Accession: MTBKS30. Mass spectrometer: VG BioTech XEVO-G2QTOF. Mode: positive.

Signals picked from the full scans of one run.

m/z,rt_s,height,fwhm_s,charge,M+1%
379.332,304,7.8e2,2,-,-
645.371,304,5.3e2,2,-,-
737.330,304,1.5e3,1,-,-
738.348,304,5.2e2,1,-,-
593.289,304,5.2e2,1,-,-
442.306,304,6.3e2,2,-,-
567.231,305,1.8e3,3,-,-
135.118,305,5.5e2,2,-,-
395.328,305,5.3e2,3,-,-
739.343,305,8.3e2,1,-,-
469.259,305,6.3e2,2,-,-
574.284,305,6.1e2,5,-,-
549.209,305,5.1e2,1,-,-
737.335,305,1.4e3,2,1,47
739.353,305,1.0e3,3,-,-
754.329,305,5.0e2,0,-,-
726.378,305,1.2e3,2,1,26
665.419,305,5.2e2,2,-,-
177.055,306,7.7e2,3,-,-
608.291,306,5.3e2,2,-,-
195.138,306,6.5e2,3,-,-
249.149,306,7.3e2,3,-,-
599.220,306,7.0e2,1,-,-
567.227,307,9.2e2,2,-,-
219.175,307,8.4e2,8,-,-
313.252,307,5.2e2,1,-,-
590.280,307,1.5e3,2,-,-
255.213,307,5.7e2,1,-,-
574.280,307,5.5e2,1,-,-
425.305,307,5.0e2,1,-,-
442.307,308,6.9e2,1,-,-
421.278,308,6.2e2,1,-,-
592.300,308,6.0e2,3,1,54
231.051,308,5.5e2,2,-,-
455.280,308,5.4e2,1,-,-
442.299,308,9.3e2,1,1,44
253.196,308,5.2e2,2,-,-
583.215,308,5.1e2,0,-,-
459.310,308,1.3e3,3,-,-
405.278,308,1.1e3,3,-,-
705.350,309,1.4e3,3,-,-
800.406,309,5.5e2,3,1,54
458.301,309,1.1e3,3,-,-
698.412,309,6.7e2,2,-,-
501.326,309,6.3e2,2,-,-
253.198,309,5.6e2,1,-,-
459.316,309,9.0e2,2,-,-
365.143,309,8.1e2,1,1,22
187.096,309,8.4e2,2,-,-
517.314,309,7.3e2,2,1,32
687.342,309,6.2e2,1,1,45
255.211,309,1.3e3,3,1,27
691.371,309,5.6e2,2,-,-
467.242,309,7.8e2,2,-,-
421.274,309,1.4e3,3,-,-
111.020,309,7.8e2,8,-,-
765.376,309,6.9e2,2,-,-
783.379,309,5.9e2,2,1,69
517.322,310,8.6e2,1,-,-
425.306,310,1.3e3,2,1,22
567.225,310,9.1e2,2,1,52
1024.030,311,1.4e3,1,-,-
509.185,311,5.6e2,2,-,-
517.313,311,5.5e2,1,-,-
421.269,311,7.9e2,1,-,-
149.133,311,6.9e2,2,-,-
421.276,311,8.1e2,1,-,-
1364.052,311,6.6e2,1,-,-
127.040,311,6.2e2,3,-,-
1365.054,311,1.4e3,4,-,-
592.285,311,9.1e2,1,-,-
549.216,311,8.4e2,2,-,-
535.234,311,6.6e2,2,-,-
177.054,311,6.5e2,4,-,-
469.252,311,5.7e2,1,-,-
574.276,311,5.5e2,1,-,-
509.177,311,5.0e2,3,-,-
254.156,311,5.1e2,3,-,-
1023.290,311,1.7e3,3,2,198
1364.388,312,1.5e3,3,1,88
1364.070,312,7.0e2,1,-,-
592.297,312,6.8e2,1,-,-
567.230,312,1.2e3,3,1,48
549.216,312,9.7e2,2,-,-
457.304,312,7.3e2,2,-,-
574.272,312,6.1e2,3,1,49
441.304,312,8.0e2,2,-,-
1364.035,312,5.0e2,2,-,-
485.252,313,9.8e2,2,-,-
1024.050,314,8.9e2,1,2,112
595.261,314,8.6e2,2,-,-
467.247,314,8.3e2,2,-,-
550.340,314,7.3e2,2,-,-
107.086,314,6.3e2,5,-,-
470.262,314,6.3e2,2,-,-
219.177,314,5.1e2,2,-,-
125.095,314,1.2e3,2,-,-
135.117,314,1.1e3,5,-,-
464.249,314,7.4e2,2,1,25
485.179,314,7.0e2,3,1,28
1365.399,314,7.0e2,1,-,-
787.309,314,6.3e2,2,1,40
485.259,314,6.8e2,1,-,-
1210.546,314,6.8e2,1,-,-
911.921,314,7.2e2,2,2,73
612.298,314,6.6e2,1,-,-
286.641,314,6.2e2,2,-,-
405.197,314,5.1e2,1,-,-
593.295,314,1.2e3,1,-,-
1214.048,314,1.0e3,2,2,93
911.944,314,6.0e2,1,-,-
1213.552,314,1.7e3,2,-,-
1105.089,314,9.7e2,1,-,-
470.266,314,7.3e2,2,1,37
1286.644,314,6.1e2,1,-,-
217.122,314,5.0e2,2,-,-
265.160,315,1.4e3,7,-,-
543.235,315,7.3e2,3,-,-
1104.603,315,1.5e3,2,1,20
912.435,315,1.1e3,1,2,60
572.281,315,1.0e3,1,-,-
1105.103,315,9.4e2,1,-,-
1104.349,315,1.5e3,2,2,113
286.638,315,7.0e2,2,-,-
295.641,315,5.8e2,1,-,-
926.472,315,5.0e2,2,-,-
1094.546,315,6.0e2,2,1,34
125.060,315,5.0e2,6,-,-
1110.557,315,1.3e3,1,-,-
277.633,315,1.3e3,2,2,52
487.277,315,1.0e3,1,-,-
1212.070,315,7.9e2,1,-,-
573.273,315,5.5e2,1,-,-
1115.545,315,6.9e2,1,-,-
593.302,315,6.7e2,1,1,41
1204.044,315,1.0e3,1,2,146
1214.538,315,5.6e2,1,-,-
1092.520,316,7.9e2,2,1,50
550.335,316,6.0e2,3,-,-
900.910,316,7.7e2,1,-,-
1193.524,316,7.2e2,2,-,-
908.414,316,8.0e2,1,2,117
1212.046,316,1.4e3,1,-,-
1128.569,316,9.4e2,1,-,-
1192.513,316,1.3e3,1,-,-
572.280,316,5.1e2,1,-,-
1106.505,316,7.5e2,0,1,46
485.241,316,5.3e2,3,-,-
488.267,316,5.3e2,2,-,-
1129.563,316,5.4e2,1,-,-
203.180,317,1.6e3,4,-,-
549.223,317,1.0e3,1,-,-
486.261,317,5.3e2,1,-,-
1089.506,317,5.0e2,1,-,-
1128.552,317,7.8e2,1,-,-
1209.022,317,6.3e2,1,-,-
1208.510,317,1.5e3,1,-,-
284.175,317,7.5e2,2,-,-
344.152,317,5.7e2,2,-,-
1106.490,317,5.4e2,1,-,-
445.318,317,1.1e3,3,-,-
1203.473,317,8.5e2,1,-,-
235.171,317,7.9e2,2,-,-
1190.508,317,7.9e2,2,1,60
568.233,317,1.4e3,2,-,-
1106.523,317,8.5e2,1,-,-
470.264,317,7.3e2,2,-,-
796.352,317,6.8e2,1,-,-
1167.452,317,5.5e2,2,-,-
937.510,317,1.0e3,1,-,-
531.208,317,7.5e2,2,-,-
1071.494,317,6.5e2,2,-,-
1185.464,317,1.5e3,2,-,-
1122.525,317,5.6e2,2,-,-
433.239,317,1.2e3,3,-,-
549.216,318,1.2e3,2,1,40
381.138,318,1.0e3,3,-,-
415.225,318,8.5e2,3,-,-
468.240,318,7.9e2,1,-,-
1051.468,318,7.7e2,2,1,58
938.527,318,6.6e2,0,-,-
1187.472,318,6.4e2,2,-,-
301.185,318,6.3e2,1,-,-
1053.483,318,5.2e2,3,-,-
1070.491,318,1.4e3,2,-,-
449.237,318,1.1e3,1,-,-
1085.476,318,1.1e3,3,-,-
503.265,318,1.3e3,3,-,-
1122.500,318,1.1e3,2,-,-
1106.505,318,8.2e2,1,-,-
1087.479,318,6.9e2,2,1,68
1051.494,318,6.2e2,2,-,-
1068.464,318,5.0e2,2,-,-
281.156,318,7.1e2,3,-,-
1183.445,318,6.7e2,2,1,67
1186.460,318,6.6e2,2,-,-
317.174,318,5.4e2,2,-,-
1121.500,318,1.6e3,2,-,-
299.165,318,1.2e3,4,-,-
568.227,318,9.5e2,2,-,-
1204.469,318,7.0e2,2,-,-
1068.477,318,5.3e2,2,-,-
1165.430,318,1.0e3,1,1,53
1183.425,318,6.9e2,1,-,-
452.252,318,5.9e2,1,-,-
1086.481,319,1.0e3,2,-,-
549.207,319,8.3e2,1,-,-
450.240,319,6.0e2,2,-,-
379.119,319,5.6e2,1,-,-
1165.445,319,8.1e2,1,-,-
1087.492,319,7.2e2,3,-,-
1067.468,319,1.1e3,2,-,-
1204.459,319,5.6e2,1,-,-
425.309,319,5.7e2,2,-,-
1121.530,319,5.6e2,1,-,-
443.317,319,8.0e2,3,-,-
1187.478,319,5.8e2,3,-,-
1324.174,319,5.9e2,1,-,-
553.243,319,5.2e2,2,-,-
1187.461,319,6.7e2,1,1,27
503.260,320,6.6e2,1,1,30
472.279,320,5.8e2,3,-,-
567.228,320,1.2e3,1,-,-
139.075,320,1.1e3,2,-,-
1202.473,320,1.1e3,1,-,-
435.255,320,7.7e2,2,-,-
284.174,320,6.0e2,1,-,-
453.265,320,7.0e2,4,-,-
530.315,320,6.3e2,1,-,-
431.225,320,5.5e2,2,-,-
471.275,320,1.6e3,2,-,-
185.081,320,1.1e3,3,-,-
1089.513,320,6.3e2,2,1,57
301.180,320,1.4e3,3,-,-
566.222,320,7.7e2,1,-,-
489.285,321,8.6e2,2,-,-
187.096,321,5.3e2,1,-,-
569.245,321,6.2e2,3,-,-
548.322,321,7.2e2,2,-,-
585.210,321,5.4e2,1,-,-
1006.517,321,1.0e3,1,-,-
567.219,321,5.9e2,1,-,-
458.299,321,5.4e2,2,-,-
201.164,321,1.1e3,8,-,-
585.239,321,9.1e2,1,-,-
423.286,321,7.4e2,1,-,-
440.289,321,1.1e3,2,-,-
687.343,321,7.4e2,2,-,-
158.961,321,5.5e2,1,-,-
1201.437,321,5.0e2,1,-,-
533.226,321,6.5e2,1,1,42
719.323,322,1.7e3,3,1,40
441.294,322,8.2e2,2,-,-
705.351,322,7.3e2,1,1,39
533.216,322,6.6e2,1,1,41
740.327,322,5.2e2,2,-,-
452.249,322,5.1e2,1,-,-
470.252,322,7.2e2,2,-,-
314.141,322,5.2e2,1,-,-
551.228,322,7.4e2,1,-,-
551.243,322,1.3e3,3,1,41
219.174,322,7.7e2,4,-,-
127.039,322,5.2e2,2,-,-
566.213,322,1.7e3,1,-,-
432.224,322,7.3e2,1,-,-
451.241,322,1.7e3,3,-,-
503.214,323,8.7e2,1,-,-
1050.452,323,8.9e2,1,1,41
147.116,323,5.1e2,0,-,-
433.230,323,5.1e2,2,-,-
1105.507,323,1.1e3,1,-,-
719.326,323,8.5e2,1,-,-
586.237,323,5.7e2,2,1,56
1087.477,323,1.3e3,1,-,-
1069.474,323,7.8e2,3,-,-
1147.406,323,6.5e2,2,-,-
1129.416,323,6.9e2,2,-,-
1147.430,323,1.0e3,2,-,-
618.265,323,5.4e2,2,-,-
1068.471,324,1.3e3,3,-,-
432.227,324,8.3e2,3,-,-
503.210,324,6.1e2,1,-,-
235.170,324,1.1e3,3,-,-
413.213,324,9.5e2,5,1,37
501.329,324,6.1e2,1,-,-
1130.422,324,5.4e2,1,-,-
1493.042,324,5.2e2,1,-,-
1153.473,324,6.2e2,2,-,-
1006.517,324,5.6e2,1,-,-
469.252,324,1.4e3,1,-,-
1041.547,324,1.0e3,2,-,-
1148.427,324,7.7e2,2,-,-
530.195,324,6.7e2,3,-,-
1042.536,324,6.1e2,1,-,-
551.226,324,5.6e2,2,-,-
1005.534,324,9.3e2,1,-,-
1192.934,324,7.2e2,1,2,96
987.511,324,6.8e2,2,1,54
1313.582,324,6.7e2,1,-,-
1161.477,324,6.3e2,1,2,122
1462.088,324,6.1e2,1,-,-
483.224,324,1.6e3,2,-,-
281.155,324,8.3e2,2,-,-
1152.480,324,6.2e2,1,-,-
1124.502,324,1.0e3,1,-,-
1201.951,324,8.6e2,3,1,73
1352.596,324,8.1e2,1,-,-
1331.602,324,8.1e2,1,-,-
1124.525,324,7.5e2,1,-,-
406.282,325,7.1e2,3,-,-
1314.585,325,5.4e2,2,-,-
1251.646,325,9.5e2,1,-,-
1234.619,325,5.1e2,1,-,-
784.412,325,8.2e2,3,-,-
1041.526,325,6.6e2,1,-,-
253.197,325,6.3e2,0,-,-
1314.603,325,5.7e2,1,-,-
1120.557,325,9.2e2,3,-,-
231.050,325,6.8e2,1,-,-
1124.486,325,5.8e2,1,-,-
273.223,325,5.7e2,5,-,-
1167.433,325,1.2e3,2,-,-
459.310,325,9.5e2,3,-,-
483.314,325,6.4e2,2,-,-
1371.621,325,1.1e3,2,-,-
1186.451,325,7.1e2,5,-,-
251.183,325,6.5e2,1,-,-
1042.548,325,8.1e2,4,1,29
785.413,325,5.4e2,2,-,-
1371.659,325,5.2e2,1,1,41
1119.557,325,1.4e3,3,-,-
1331.587,325,7.3e2,3,1,72
1233.621,325,6.0e2,2,-,-
805.352,325,5.8e2,1,1,40
1005.525,325,1.0e3,3,-,-
1290.645,325,5.9e2,2,-,-
1124.503,326,1.3e3,7,-,-
1192.455,326,7.2e2,2,-,-
95.085,326,6.9e2,10,-,-
1271.689,326,6.6e2,1,-,-
1153.482,326,6.4e2,1,-,-
1252.641,326,9.2e2,2,-,-
283.172,326,7.5e2,1,-,-
406.286,326,6.6e2,2,-,-
690.358,326,1.3e3,3,-,-
770.392,326,8.2e2,2,-,-
502.326,326,8.0e2,3,-,-
1290.663,326,6.8e2,1,-,-
143.070,326,6.1e2,4,-,-
253.194,326,5.8e2,1,-,-
187.097,326,6.5e2,2,-,-
1493.084,326,5.5e2,1,-,-
1462.089,326,5.4e2,4,-,-
1205.446,326,1.3e3,1,-,-
425.302,326,9.8e2,2,-,-
171.098,326,8.8e2,1,-,-
1335.622,326,5.6e2,3,1,95
1251.627,326,1.3e3,3,-,-
1352.596,326,8.1e2,2,-,-
533.222,326,1.2e3,2,-,-
1272.667,326,6.3e2,1,-,-
439.292,326,5.3e2,1,-,-
1371.598,326,7.7e2,1,-,-
273.220,326,7.4e2,1,-,-
1101.545,326,6.8e2,2,1,71
1161.969,326,6.9e2,1,-,-
451.247,326,6.6e2,2,-,-
1024.522,326,6.4e2,1,-,-
255.210,327,1.2e3,6,-,-
1183.949,327,5.8e2,2,-,-
1006.518,327,7.2e2,2,-,-
1071.483,327,6.3e2,1,1,75
1023.532,327,1.5e3,4,1,66
453.263,327,7.2e2,2,-,-
483.311,327,7.1e2,1,-,-
1206.465,327,5.4e2,2,-,-
125.060,327,9.1e2,2,-,-
1161.483,327,8.6e2,3,2,108
1005.546,327,6.5e2,1,-,-
1169.472,327,5.3e2,2,-,-
1153.977,327,5.0e2,2,1,31
151.075,327,9.7e2,10,-,-
408.261,327,5.1e2,4,-,-
1152.458,327,9.4e2,2,-,-
281.154,327,9.2e2,3,-,-
439.283,327,8.8e2,2,-,-
709.386,327,7.6e2,1,-,-
1120.571,327,6.1e2,2,-,-
646.291,327,5.9e2,1,-,-
737.327,327,5.8e2,1,-,-
505.272,327,1.6e3,7,-,-
1167.426,327,1.4e3,1,-,-
1453.088,327,1.0e3,5,2,88
551.231,327,7.3e2,2,-,-
413.222,327,6.6e2,1,-,-
435.251,327,5.9e2,2,-,-
1069.474,327,5.4e2,2,-,-
167.069,327,5.3e2,2,-,-
265.159,327,5.2e2,1,-,-
1071.521,327,5.0e2,1,-,-
